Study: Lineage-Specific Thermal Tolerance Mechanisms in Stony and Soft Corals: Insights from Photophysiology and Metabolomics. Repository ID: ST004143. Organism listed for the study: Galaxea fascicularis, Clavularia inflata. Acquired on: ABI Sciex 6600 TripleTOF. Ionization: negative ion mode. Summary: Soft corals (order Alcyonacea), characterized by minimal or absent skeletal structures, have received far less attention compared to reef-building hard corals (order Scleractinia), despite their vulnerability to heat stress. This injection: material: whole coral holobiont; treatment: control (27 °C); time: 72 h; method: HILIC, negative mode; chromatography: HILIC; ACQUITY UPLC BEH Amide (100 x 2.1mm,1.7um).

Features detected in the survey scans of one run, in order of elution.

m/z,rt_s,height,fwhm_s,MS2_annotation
116.9286,6,5.5e4,24,
248.9741,14,1.1e6,22,
666.0600,22,5.2e5,3,
547.4038,23,2.6e6,3,
591.4283,23,1.8e6,3,
563.3986,23,1.1e6,3,
519.3722,23,1.1e6,2,
575.4339,23,8.0e5,3,
545.3868,23,2.8e5,2,
573.4180,23,2.7e5,3,
617.4435,23,2.0e5,3,
230.9967,23,1.4e5,2,C8H7O6S-
590.4168,23,1.3e5,3,
561.4110,23,8.0e4,2,
603.4616,23,7.8e4,3,
601.4484,23,4.4e4,2,
509.3292,23,3.8e4,3,
533.3865,23,3.6e4,2,
571.4022,23,3.6e4,2,
635.4553,24,6.9e5,3,
663.4856,24,2.2e5,3,
661.4704,24,8.9e4,3,
321.2098,24,8.5e4,3,
421.2255,24,7.7e4,3,
649.4758,24,4.0e4,3,
293.1794,24,8.7e5,4,
679.4803,24,1.8e5,4,
707.5106,24,6.3e4,3,
298.0023,24,5.8e4,5,
337.2046,24,5.5e4,4,
677.4659,24,4.3e4,4,
265.1482,25,1.4e6,5,
621.4531,25,3.1e5,4,
651.4479,25,1.6e5,4,
620.4467,25,8.8e4,3,
593.4241,26,1.1e6,4,
579.4080,26,1.1e6,4,
608.4381,26,2.7e5,3,
309.1733,26,2.5e5,5,
605.4227,26,2.2e5,4,
577.3919,26,1.0e5,3,
223.1005,26,4.9e4,4,C9H19O4S-
723.5054,26,4.5e4,3,
695.4753,26,4.5e4,4,
565.3925,26,9.1e5,4,
551.3757,26,1.8e5,4,
339.1996,27,8.4e5,4,
310.1773,27,5.2e4,6,
353.2002,27,4.5e4,5,
299.0800,27,4.5e4,4,
397.2245,27,3.5e4,4,
503.1928,27,3.5e4,6,
311.1688,28,2.9e6,3,
325.1829,28,2.1e6,4,
297.1533,28,1.2e6,3,
126.9047,28,3.2e5,8,
637.4471,28,2.1e5,4,
557.4220,28,1.2e5,3,
529.3915,28,9.0e4,3,
275.0223,28,4.0e4,6,C10H11O7S-
287.0951,28,3.4e4,4,
281.1427,29,8.9e5,4,C12H25O5S-
609.4185,29,5.0e5,4,
595.4040,29,3.4e5,3,
623.4336,29,3.4e5,4,
369.1941,29,9.3e4,4,
323.1663,29,9.3e4,4,
581.3877,29,2.4e5,2,
413.2199,29,8.1e4,3,
251.0955,29,5.9e4,2,
688.5156,30,3.2e5,3,
716.5333,30,1.1e5,3,
714.5277,30,5.8e4,3,
248.9736,31,8.3e5,12,
666.4756,31,7.6e5,3,
632.4548,31,7.4e5,3,
660.4861,31,4.2e5,3,
694.5057,31,2.9e5,4,
406.1606,31,2.6e5,3,
692.4904,31,1.8e5,3,
206.0127,31,1.7e5,3,
686.4996,31,1.2e5,3,
303.1988,31,1.2e5,3,
80.9652,31,8.7e4,3,
699.4435,31,5.3e4,3,
457.2457,31,4.3e4,3,
813.6007,31,3.5e4,4,
644.4916,31,4.0e6,2,
341.1792,31,3.5e6,3,
355.1940,31,1.4e6,3,
672.5208,31,9.8e5,3,
604.4237,31,7.3e5,3,
670.5063,31,6.3e5,3,
275.1689,31,6.0e5,3,C14H27O3S-
642.4745,31,5.8e5,2,
614.4439,31,4.5e5,2,
630.4416,31,2.7e5,3,
631.4410,31,1.8e5,3,
640.4588,31,1.7e5,3,
664.4599,31,1.5e5,3,
628.4575,31,1.3e5,3,
699.5202,31,9.0e4,3,
600.4286,31,8.5e4,3,
675.5155,31,7.6e4,2,
301.2163,31,6.7e4,2,
255.2320,31,6.1e4,3,
697.5069,31,5.5e4,2,
273.1850,31,5.5e4,2,
720.5154,31,5.1e4,2,
653.4410,31,3.6e4,2,
327.1637,32,5.2e6,3,
616.4584,32,7.5e5,3,
676.4803,32,3.7e5,3,
586.4119,32,2.0e5,3,
461.3611,32,1.3e5,2,
659.3799,32,1.1e5,3,
704.5100,32,9.4e4,2,
1078.5706,32,8.9e4,3,
1018.5512,32,8.9e4,4,
588.4239,32,7.4e4,2,
261.0068,32,6.0e4,7,C9H9O7S-
702.4963,32,4.0e4,3,
519.1880,32,4.0e4,3,
625.5007,32,3.4e4,3,
313.1478,33,1.1e6,3,C16H25O4S-
648.4494,33,2.2e5,3,
250.3118,33,3.6e4,3,
376.1522,33,1.6e7,3,
251.1046,33,7.0e6,3,
951.5482,33,5.3e6,3,
753.3107,33,4.8e6,2,
126.0562,33,1.2e6,3,
950.5115,33,7.0e5,3,
374.9589,33,7.7e4,3,
355.1580,33,3.7e4,3,
290.1137,33,3.6e4,3,
205.0614,33,3.5e4,3,
954.5437,34,1.6e6,3,
362.1356,34,7.2e5,3,
927.5037,34,4.7e5,3,
938.5341,34,4.6e5,3,
909.5369,34,4.4e5,3,
937.5330,34,4.0e5,3,
237.0879,34,2.0e5,3,
981.5237,34,1.3e5,3,
934.5321,34,7.8e4,3,
941.5222,34,7.7e4,4,
461.1269,34,7.5e4,3,
987.5121,34,5.5e4,3,
329.0906,34,4.5e4,4,
690.4973,34,4.4e4,5,
594.5103,35,2.5e6,2,C36H68NO5-
629.3478,35,1.4e6,3,
570.4647,35,8.1e5,3,
280.2644,35,7.0e5,2,C18H34NO-
597.4841,35,6.1e5,3,
632.4552,35,5.2e5,5,
965.5270,35,4.2e5,3,
689.3689,35,4.0e5,3,
660.4857,35,3.3e5,5,
611.3357,35,2.9e5,3,
658.4704,35,2.1e5,5,
644.4618,35,2.1e5,4,
297.1376,35,2.1e5,4,C12H25O6S-
551.3155,35,1.9e5,3,
584.4787,35,1.4e5,2,
137.0244,35,1.4e5,3,
569.3246,35,1.3e5,3,
616.4257,35,1.1e5,4,
565.2430,35,9.8e4,4,
322.1651,35,9.5e4,3,
611.4999,35,7.8e4,2,
1024.5088,35,7.6e4,3,
171.0116,35,7.3e4,4,
197.1181,35,6.2e4,2,
924.5208,35,6.0e4,3,
291.1634,35,5.7e4,4,
656.4532,35,5.6e4,5,
907.5231,35,5.6e4,3,
997.5511,35,5.5e4,5,
688.5117,35,5.5e4,4,
385.1895,35,4.1e4,4,
283.2649,35,6.2e6,3,
417.3222,35,2.8e6,3,
534.4891,35,2.5e6,3,C34H64NO3-
389.2909,35,1.6e6,2,
461.2898,35,4.1e5,3,
415.2481,35,2.6e5,3,C25H35O5-
393.2771,35,2.1e5,3,
371.1896,35,1.9e5,4,
645.3422,35,1.6e5,3,
604.4245,35,1.1e5,5,
415.3036,35,9.6e4,3,
661.3357,35,7.7e4,3,
563.2243,35,6.6e4,3,
647.4684,35,4.3e4,3,
255.2335,36,5.8e6,5,
357.1735,36,3.8e5,3,C18H29O5S-
273.1860,36,2.4e5,3,
416.2496,36,1.3e5,3,
61.9887,36,1.2e5,8,
428.2455,36,5.0e4,3,
409.3106,37,3.8e6,2,
343.1584,37,2.9e5,3,
392.1452,37,1.6e5,3,
763.4686,37,2.1e6,2,
765.4828,37,2.0e6,2,
555.2838,37,1.9e6,2,
793.5090,37,5.9e5,2,
865.5110,37,2.2e5,3,
805.4645,37,1.7e5,2,
780.5475,37,1.5e5,3,
571.2771,37,9.7e4,3,
686.4983,37,6.2e4,5,
366.1962,37,4.2e4,3,
635.5021,37,4.1e4,3,
877.5693,37,4.0e4,3,
339.1958,37,3.4e4,3,
303.2346,38,1.7e7,3,
413.2912,38,7.1e6,3,
331.2643,38,7.1e6,2,C22H35O2-
301.2181,38,4.2e6,3,
253.2176,38,3.4e6,3,
317.2126,38,2.8e6,3,
365.2694,38,2.2e6,3,C22H37O4-
345.2438,38,2.1e6,3,
327.2330,38,1.9e6,3,C22H31O2-
281.2485,38,1.9e6,3,
722.5130,38,1.5e6,5,C41H74NO7P [M-H]-
335.2229,38,1.5e6,3,
305.2462,38,1.5e6,3,
227.2016,38,1.4e6,3,
363.2541,38,1.4e6,3,C22H35O4-
279.2331,38,1.4e6,3,
319.2272,38,1.1e6,3,
347.2587,38,9.9e5,3,
329.2481,38,8.7e5,3,
275.2018,38,7.9e5,3,C18H27O2-
385.2586,38,7.6e5,2,
333.2072,38,6.6e5,3,
315.1965,38,6.6e5,3,
307.2632,38,5.9e5,3,
748.5273,38,5.9e5,3,C43H76NO7P [M-H]-
359.2224,38,5.1e5,3,
343.2271,38,4.3e5,3,
277.2172,38,4.2e5,3,
341.2114,38,4.1e5,3,
720.4966,38,3.9e5,5,
855.5250,38,3.7e5,2,
827.4940,38,3.5e5,3,
361.2371,38,3.3e5,3,
257.2289,38,3.3e5,2,
337.2374,38,3.2e5,2,
251.2013,38,3.0e5,2,
225.1860,38,2.8e5,2,
268.0824,38,2.6e5,3,C12H14NO6-
383.2065,38,2.3e5,2,
853.5084,38,2.2e5,2,
307.1913,38,2.1e5,2,
289.1804,38,1.9e5,3,
325.2025,38,1.9e5,2,
397.2953,38,1.8e5,2,
112.0402,38,1.6e5,3,
769.4890,38,1.5e5,2,
349.2721,38,1.5e5,2,
379.2479,38,1.4e5,2,
273.2212,38,1.4e5,2,
381.2644,38,1.3e5,2,
349.2011,38,1.2e5,3,
411.2371,38,1.1e5,2,
375.2178,38,1.1e5,4,
291.1959,38,1.1e5,2,
746.5109,38,1.1e5,3,
351.2169,38,1.1e5,2,
367.2123,38,8.8e4,2,
395.2429,38,8.2e4,2,
299.2013,38,7.8e4,3,
1098.8418,38,6.7e4,3,
736.5264,38,6.5e4,5,
222.0409,38,6.5e4,3,
297.2218,38,6.5e4,4,
293.1762,38,6.2e4,3,
812.5519,38,6.2e4,7,
249.1863,38,6.0e4,3,
753.3078,38,5.8e4,3,
155.0708,38,5.4e4,2,
309.2055,38,4.6e4,2,
137.0607,38,3.9e4,2,
237.1120,38,3.9e4,3,
267.2324,38,3.8e4,2,
850.5952,39,5.9e4,3,
826.5938,40,5.9e5,4,C46H85NO9P-
824.5809,40,3.0e5,4,C46H83NO9P-
657.4971,40,2.5e5,3,
854.6261,40,2.1e5,5,
852.6093,40,1.3e5,4,
569.2952,40,7.8e4,6,
864.5753,40,5.0e4,4,C48H83NO10P-
866.5867,40,3.9e4,4,
832.5729,40,1.4e5,4,
571.3110,40,1.1e5,5,
858.6026,40,8.4e4,5,
802.5560,40,6.9e4,5,
816.5712,40,6.2e4,5,
842.5890,40,5.6e4,5,
857.6060,40,5.6e4,5,
280.2632,40,5.6e4,4,
726.5489,40,5.3e4,5,
778.5707,40,5.1e4,4,
840.5756,40,5.0e4,5,
798.5606,40,4.9e4,5,
868.6044,40,4.4e4,5,
810.6432,40,4.1e4,5,
764.5372,40,3.5e4,4,
780.5829,40,3.4e4,8,
754.5026,40,3.4e4,4,
511.2895,41,1.5e5,6,
829.5801,41,1.3e5,5,
509.2747,41,1.2e5,6,
814.5503,41,4.4e4,4,
782.6110,41,4.2e4,6,
844.5994,42,4.1e4,5,
574.2847,42,3.8e4,6,
813.5564,42,3.8e4,4,
362.1355,42,8.4e4,4,
137.0243,43,4.8e4,4,
547.2621,43,3.8e4,7,
467.3882,44,5.7e4,5,
460.2817,44,3.7e4,4,
297.1373,44,3.5e4,4,C12H25O6S-
161.0451,44,4.6e4,6,C6H9O5-
143.0348,44,4.4e4,12,
432.2501,44,4.2e4,4,
644.4560,44,3.4e4,3,
409.3103,45,2.1e5,4,
61.9889,46,1.7e5,8,
660.4862,46,7.5e4,3,
658.4757,46,3.7e4,2,
331.2645,46,4.6e6,4,C22H35O2-
632.4547,46,1.3e5,3,
371.1886,47,9.5e4,4,
210.0228,47,8.2e4,6,
303.2339,48,1.4e7,2,C20H32O2 [M-H]-
305.2462,48,1.2e6,3,
329.2481,48,5.7e5,3,
259.2423,48,1.9e5,2,
309.2789,48,1.1e5,3,
349.2739,48,7.1e4,3,
302.2733,48,6.2e4,3,
301.2175,48,3.0e6,3,
281.2484,48,1.8e6,2,
327.2329,48,1.4e6,3,
307.2632,48,5.1e5,3,
357.1731,48,1.3e5,6,
343.1581,48,7.3e4,10,
279.2331,49,1.4e6,2,
283.2624,49,8.7e5,3,
277.2171,49,3.6e5,2,
258.2314,49,4.2e4,2,
255.2334,49,5.1e6,3,
253.2177,49,4.5e6,3,
275.2019,49,7.3e5,3,
251.2014,49,4.8e5,3,
227.2018,50,2.7e6,3,
249.1850,50,4.7e4,3,
241.2170,50,3.6e4,3,
875.4225,51,1.0e6,3,
873.4149,51,4.8e5,3,
225.1859,51,4.6e5,3,
854.4333,51,7.6e4,3,
855.4465,51,7.2e4,3,
767.4732,51,4.2e4,2,
849.4068,51,1.2e6,3,
345.2438,51,9.0e5,4,C22H33O3-
847.3991,51,6.5e5,3,
827.4212,51,2.3e5,3,
825.4085,51,2.0e5,3,
829.4319,51,1.2e5,3,
823.3949,51,9.1e4,3,
807.4569,51,8.7e4,3,
805.4460,51,8.0e4,3,
829.5014,51,7.4e4,3,
827.4916,51,5.4e4,4,
806.4637,51,4.3e4,3,
341.2114,52,1.3e5,5,
443.1774,52,7.2e4,3,
80.9171,53,1.2e6,13,
78.9193,53,1.2e6,13,
591.2060,53,1.1e5,11,
413.2906,54,3.5e6,3,
325.2012,54,1.0e5,3,C18H29O5-
493.2146,54,7.8e4,4,
846.4949,54,6.9e4,11,
589.1990,54,6.5e4,7,
593.2136,54,5.0e4,11,
347.2587,54,3.8e5,4,C22H35O3-
397.2946,54,6.5e4,4,
317.2122,55,1.2e6,4,
273.2218,55,4.7e4,3,
315.1955,56,3.1e5,4,
